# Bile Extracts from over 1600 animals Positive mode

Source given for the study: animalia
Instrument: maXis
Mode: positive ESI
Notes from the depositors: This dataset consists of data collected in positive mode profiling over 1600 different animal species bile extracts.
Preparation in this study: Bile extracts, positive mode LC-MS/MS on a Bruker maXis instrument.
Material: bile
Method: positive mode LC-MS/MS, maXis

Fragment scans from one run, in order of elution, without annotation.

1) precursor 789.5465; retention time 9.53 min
strong (>30%): 297.095 789.544
medium (5-30%): 120.961 164.005 184.069 207.097 226.950 235.097 251.090 279.085 645.491 646.498 677.414 729.525 730.521 786.498 786.581 787.570

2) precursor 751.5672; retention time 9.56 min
strong (>30%): 751.567
medium (5-30%): 184.071 469.307
weak (<5%): 134.996 158.965 200.955 216.920 218.919 226.954 270.983 336.930 359.201 359.228 359.269 470.325 749.167 749.210 749.574

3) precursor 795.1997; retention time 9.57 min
strong (>30%): 795.202
medium (5-30%): 158.960 184.070 200.951 216.930 226.954 237.079 270.974 542.485 663.492 666.483 791.549 792.465 792.546 793.487
weak (<5%): 216.897 336.923 543.473

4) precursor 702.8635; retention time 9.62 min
strong (>30%): 158.963 184.071 226.951 591.387
medium (5-30%): 184.037 200.950 216.925 218.917 226.877 226.906 286.131 294.940 362.920 430.927 479.215 479.263 591.313 592.397

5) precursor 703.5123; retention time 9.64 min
strong (>30%): 184.074 226.949 703.509
medium (5-30%): 158.963 479.260 591.378 592.372 592.401
weak (<5%): 135.002 200.952 227.950 286.133 304.151 322.167 350.170 362.910 480.265 701.537

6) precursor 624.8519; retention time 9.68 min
strong (>30%): 622.031
medium (5-30%): 158.960 200.954 216.922 218.916 226.908 226.945 311.291 312.297 340.355 413.983 477.985 540.006 541.006 557.974 621.913 623.036
weak (<5%): 475.970

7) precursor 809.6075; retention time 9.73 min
strong (>30%): 809.607
medium (5-30%): 184.074 226.950
weak (<5%): 146.981 164.002 167.975 184.025 200.953 264.270 336.924 354.893 373.205 527.314 527.356 649.504 671.502 677.496 806.279

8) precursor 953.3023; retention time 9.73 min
strong (>30%): 433.074 467.098 541.117 542.129 543.121
medium (5-30%): 226.949 270.974 359.055 434.069 435.074 468.097 469.100 470.080 507.090 544.119 615.140 616.145 617.126

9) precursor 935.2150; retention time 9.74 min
strong (>30%): 931.222 932.222 933.224
medium (5-30%): 935.212
weak (<5%): 200.948 226.947 930.224 930.927 931.883 933.011

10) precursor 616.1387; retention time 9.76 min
strong (>30%): 616.138
medium (5-30%): 167.057 239.093 240.088 241.092 285.005 286.005 287.006 288.005 299.059 300.058 301.059 302.061 355.060 356.072 357.066 358.067 421.995

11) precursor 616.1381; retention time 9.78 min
strong (>30%): 616.140
medium (5-30%): 167.052 169.049 239.093 240.096 241.093 285.003 287.003 299.059 300.060 301.061 302.060 305.015 356.075 357.070 358.066 359.063 421.996

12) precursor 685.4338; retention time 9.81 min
strong (>30%): 685.432
weak (<5%): 685.169

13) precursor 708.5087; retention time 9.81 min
strong (>30%): 439.199 495.265 551.324 552.319 607.385 608.391 663.454
medium (5-30%): 135.004 200.951 496.267 497.268 528.462 553.346 609.405 664.447 665.459 705.568 708.504

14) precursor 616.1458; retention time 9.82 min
strong (>30%): 167.054 216.930 239.097 240.097 241.095 287.005 356.071 357.062 358.068 616.138
medium (5-30%): 169.050 226.948 299.061 300.060 301.059 346.965 374.091 421.997

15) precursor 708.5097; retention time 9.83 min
strong (>30%): 495.266 551.326 607.390 663.453
medium (5-30%): 158.966 200.949 439.201 496.271 497.268 552.331 553.343 608.396 609.390 664.457 708.509
weak (<5%): 440.212 639.489 665.457

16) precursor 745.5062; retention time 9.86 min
strong (>30%): 200.951 685.433
medium (5-30%): 95.079 135.000 158.967 184.070 187.111 201.961 226.951 269.996 270.963 270.986 336.883 336.933 404.916 686.393 686.445 701.450

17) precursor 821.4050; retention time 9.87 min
strong (>30%): 226.946 685.434 686.436
medium (5-30%): 135.004 146.997 158.967 184.075 200.949 216.911 276.936 279.276 352.888 410.857 480.897 685.183 685.356 760.511 819.609

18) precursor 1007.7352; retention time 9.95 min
strong (>30%): 226.951 1007.731
medium (5-30%): 158.963 200.952 270.973 307.264 309.272 362.918 430.911
weak (<5%): 216.896 226.902 336.913 342.894 447.284 462.872 464.893 498.865 685.429

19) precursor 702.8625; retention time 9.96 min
strong (>30%): 158.962 184.072 226.949
medium (5-30%): 227.958 294.939 362.916 430.914
weak (<5%): 135.000 184.019 185.056 200.892 200.946 216.915 296.957 430.869 431.024 510.890 701.360

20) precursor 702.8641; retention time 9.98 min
strong (>30%): 184.072 226.951
medium (5-30%): 158.962 200.946 226.902 294.941 362.905
weak (<5%): 104.097 124.998 135.000 176.016 176.975 185.079 218.921 227.952 298.023 362.930 564.982

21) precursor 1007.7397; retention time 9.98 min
strong (>30%): 226.949 1007.740
medium (5-30%): 158.965 200.952 216.925 270.977 294.939 336.924 362.930 394.880 420.881 430.904 498.899 530.858 624.844 685.385 808.498 1004.729

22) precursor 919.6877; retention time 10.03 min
strong (>30%): 919.687
medium (5-30%): 226.949 848.659 917.577 917.628
weak (<5%): 135.000 158.966 307.264 311.096 336.928 351.106 362.925 378.923 782.565 848.516 849.644 850.633 854.674

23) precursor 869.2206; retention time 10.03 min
strong (>30%): 226.946 867.666 869.219
medium (5-30%): 134.994 158.956 200.953 227.959 237.068 309.284 326.896 336.915 362.933 394.878 420.883 430.913 462.874 474.951 867.501

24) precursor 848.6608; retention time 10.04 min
strong (>30%): 848.659
medium (5-30%): 135.001 146.982 158.967 216.921 226.953 270.973 336.912 368.885
weak (<5%): 184.072 200.950 315.014 362.921 599.520 668.605 723.506 724.521 782.478

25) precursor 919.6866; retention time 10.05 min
strong (>30%): 919.689
medium (5-30%): 226.950 848.663 849.641 917.627
weak (<5%): 158.965 200.945 216.923 218.923 309.281 310.272 351.112 362.926 404.894 782.548 848.498 850.685 854.659

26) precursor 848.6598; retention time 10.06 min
strong (>30%): 848.665
medium (5-30%): 158.961 200.953 216.926 226.945 352.891 380.966 414.102 528.464 577.506 782.563
weak (<5%): 184.067 294.944 306.241 418.081 430.908 509.137 579.074

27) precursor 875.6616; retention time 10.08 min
strong (>30%): 875.660
medium (5-30%): 158.965 200.951 216.919 226.953 808.486
weak (<5%): 135.002 269.996 270.980 307.271 309.270 336.920 362.934 430.915 598.857 809.508 810.500 872.249

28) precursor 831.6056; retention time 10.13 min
strong (>30%): 216.922 226.949 831.605
medium (5-30%): 134.993 158.963 184.072 270.971 286.985 294.943 352.887 354.902 404.907 420.879 422.891 488.874 644.471 691.537 829.619

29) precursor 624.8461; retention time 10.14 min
strong (>30%): 216.923 226.948 622.026
medium (5-30%): 158.965 200.953 218.900 311.288 340.353 393.911 475.993 477.983 539.914 540.001 558.012 621.865 621.911 623.039
weak (<5%): 134.016

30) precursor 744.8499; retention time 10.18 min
strong (>30%): 200.954 270.973 336.921
medium (5-30%): 134.999 158.967 177.000 184.074 226.950 268.933 356.941 362.926 367.328 404.916 406.932 521.317 633.423 634.444 741.476

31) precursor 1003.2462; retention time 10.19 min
strong (>30%): 1003.245
medium (5-30%): 355.068
weak (<5%): 158.959 167.059 226.950 299.060 356.068 357.068 359.027 360.024 361.027 371.099 372.098 373.088 429.089 430.085 431.088 445.116

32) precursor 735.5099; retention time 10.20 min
strong (>30%): 667.530 668.514
medium (5-30%): 200.938 226.951 667.387 667.436 669.534
weak (<5%): 158.965 184.064 216.929 270.977 327.931 349.163 349.224 403.283 667.297 668.399 673.495

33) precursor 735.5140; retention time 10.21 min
strong (>30%): 667.523 668.526
medium (5-30%): 158.960 184.070 226.952 667.339 668.412 669.516
weak (<5%): 119.088 185.075 270.976 328.155 420.827 430.903 465.111 602.577 668.349 670.516

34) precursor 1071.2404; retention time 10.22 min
strong (>30%): 226.952 467.102 507.091 541.119 542.113 543.111 615.138 1003.249 1004.245 1005.253 1006.243
medium (5-30%): 467.052 468.103 508.099 509.088 581.117 616.139 617.136

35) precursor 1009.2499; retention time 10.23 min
strong (>30%): 1005.246 1006.246 1007.244
medium (5-30%): 158.961 226.948 1004.242 1005.072 1009.239
weak (<5%): 200.953 270.981 294.933 362.925 430.906 667.513 806.630 1005.012 1005.895 1005.947

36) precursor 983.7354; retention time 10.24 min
strong (>30%): 983.741
medium (5-30%): 134.996 158.962 216.927 226.948 270.985 362.917 430.903 848.665 849.649
weak (<5%): 146.972 202.982 218.919 293.196 380.955 472.919 532.908 981.736

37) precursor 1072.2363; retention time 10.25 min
strong (>30%): 226.950 541.125 542.120 1005.238
medium (5-30%): 294.939 362.894 362.925 430.903 467.113 468.081 507.095 543.123 615.128 617.143 1003.254 1004.243 1006.248 1007.255

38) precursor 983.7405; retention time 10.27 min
strong (>30%): 983.737
medium (5-30%): 200.948 226.951 270.973 848.662
weak (<5%): 146.978 166.955 276.951 294.933 299.048 311.922 380.935 404.905 423.058 645.844 848.611 849.665 979.781

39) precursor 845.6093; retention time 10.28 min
strong (>30%): 297.090 845.610
medium (5-30%): 158.964 184.073 189.095 200.951 226.947 279.080 296.967 297.043 673.454 730.531 733.489 785.564 786.600 842.626 842.680 843.642

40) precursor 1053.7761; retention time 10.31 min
strong (>30%): 1053.780
medium (5-30%): 226.951 309.273 362.908
weak (<5%): 134.992 158.959 270.965 294.945 363.931 407.986 438.895 441.896 466.892 540.874 643.130 668.523 782.469 782.576

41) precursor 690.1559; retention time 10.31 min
strong (>30%): 158.960 216.923 226.950 361.028 690.162
medium (5-30%): 184.072 227.039 239.091 241.088 287.007 301.028 357.061 360.023 362.025 363.030 431.083 687.401 687.458

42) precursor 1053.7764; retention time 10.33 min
strong (>30%): 226.950 1053.769
medium (5-30%): 134.998 226.909 260.924 294.936 309.277 311.277 362.921
weak (<5%): 134.038 270.954 310.280 406.917 668.501 736.875 838.683 848.620 849.672

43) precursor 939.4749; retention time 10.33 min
strong (>30%): 226.950
medium (5-30%): 158.963 200.947 258.952 270.979 294.941 362.927 430.904 667.514
weak (<5%): 205.087 270.950 396.917 460.865 464.916 472.868 545.448 634.860 868.669

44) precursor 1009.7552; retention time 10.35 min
strong (>30%): 1009.757
medium (5-30%): 226.949 1005.234 1006.243 1007.229
weak (<5%): 158.961 200.949 294.933 309.277 310.279 336.931 362.927 394.873 430.907 667.538 808.479 1008.166 1008.241

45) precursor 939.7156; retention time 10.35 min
strong (>30%): 226.950 939.704
medium (5-30%): 158.960 200.930 200.952 270.977 294.938 362.922 430.915
weak (<5%): 134.992 202.993 216.923 228.956 404.909 615.510 624.824 631.493 800.501

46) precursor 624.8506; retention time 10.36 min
strong (>30%): 226.952 622.030
medium (5-30%): 158.962 200.950 216.922 311.283 478.002 539.995 623.036
weak (<5%): 162.047 218.917 294.940 393.969 475.989 541.016 557.979 558.024 602.026

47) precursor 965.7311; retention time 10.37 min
strong (>30%): 965.729
medium (5-30%): 226.951
weak (<5%): 135.000 158.958 200.950 216.924 270.978 294.935 309.277 310.287 336.938 352.900 354.886 362.933 420.823 420.883 430.906 488.854

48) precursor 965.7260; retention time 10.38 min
strong (>30%): 965.728
medium (5-30%): 226.952
weak (<5%): 158.962 200.949 216.925 270.972 309.272 310.279 326.067 352.899 354.904 362.925 420.854 430.915 643.464 767.454 826.538 827.531

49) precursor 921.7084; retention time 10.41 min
strong (>30%): 921.704
medium (5-30%): 158.962 200.951 216.921 226.949 243.939 362.922 430.904
weak (<5%): 135.001 244.971 310.290 336.928 378.914 380.971 446.882 447.906 514.854 786.564

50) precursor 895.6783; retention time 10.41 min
strong (>30%): 226.948 895.688
medium (5-30%): 158.959 200.942 216.919 227.953 270.086 336.915 352.888 354.882 362.917 490.872 643.417 643.470 644.490 767.430 826.537 827.564

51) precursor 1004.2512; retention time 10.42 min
strong (>30%): 226.950
medium (5-30%): 158.961 200.949 216.923 270.971 294.941 309.222 309.276 310.281 362.931 394.886 396.906 430.891 430.919 460.882 474.940 516.909 528.859

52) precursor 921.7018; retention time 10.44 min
strong (>30%): 921.701
medium (5-30%): 226.951
weak (<5%): 135.002 146.978 158.967 216.923 226.905 243.944 294.952 309.273 310.277 311.281 315.003 362.931 378.916 430.900 516.937 852.487

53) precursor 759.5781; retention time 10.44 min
strong (>30%): 226.948 759.574
medium (5-30%): 158.961 184.071 200.952 216.923 270.981 352.895 362.915 420.879 535.335 647.456 648.439
weak (<5%): 336.929 389.269 536.331 647.393 757.605

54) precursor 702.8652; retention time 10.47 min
strong (>30%): 226.950
medium (5-30%): 158.963 184.073 362.924
weak (<5%): 146.975 166.915 184.032 226.865 227.958 228.963 244.979 259.238 279.061 294.935 430.911 540.899 632.515 700.632

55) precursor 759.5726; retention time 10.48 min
strong (>30%): 184.071 226.946 759.568
medium (5-30%): 158.965 185.064 200.950 216.920 336.925 354.896 362.929 647.336 647.420 647.455 648.445 648.473 693.537 693.569 757.623

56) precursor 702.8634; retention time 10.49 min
strong (>30%): 226.950
medium (5-30%): 158.964 184.071 227.936 227.954 294.937 362.927 430.908
weak (<5%): 175.029 190.010 226.867 228.947 257.231 337.235 362.842 375.290 566.875 632.522

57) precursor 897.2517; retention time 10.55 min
strong (>30%): 216.920 226.951 897.258
medium (5-30%): 158.967 200.947 218.917 227.945 270.971 294.940 352.898 362.932 404.920 420.879 422.889 430.907 767.431 895.583 895.723

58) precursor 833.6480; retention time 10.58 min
strong (>30%): 226.953 833.657
medium (5-30%): 146.982 158.964 184.064 200.950 216.934 226.910 244.981 270.979 294.945 354.897 362.933 696.576
weak (<5%): 135.003 430.899 437.201 654.215

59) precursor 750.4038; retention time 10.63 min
strong (>30%): 709.378 710.384 711.376
medium (5-30%): 226.947 270.971 616.573 710.269 712.379
weak (<5%): 135.005 158.957 184.072 200.955 216.921 243.940 616.484 693.334 712.287 750.405

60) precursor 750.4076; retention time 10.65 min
strong (>30%): 709.380 710.386 711.372
medium (5-30%): 158.964 226.948 270.977 616.570 712.380 713.367 750.405
weak (<5%): 135.001 184.074 216.915 362.926 617.558 693.355 709.227 711.208
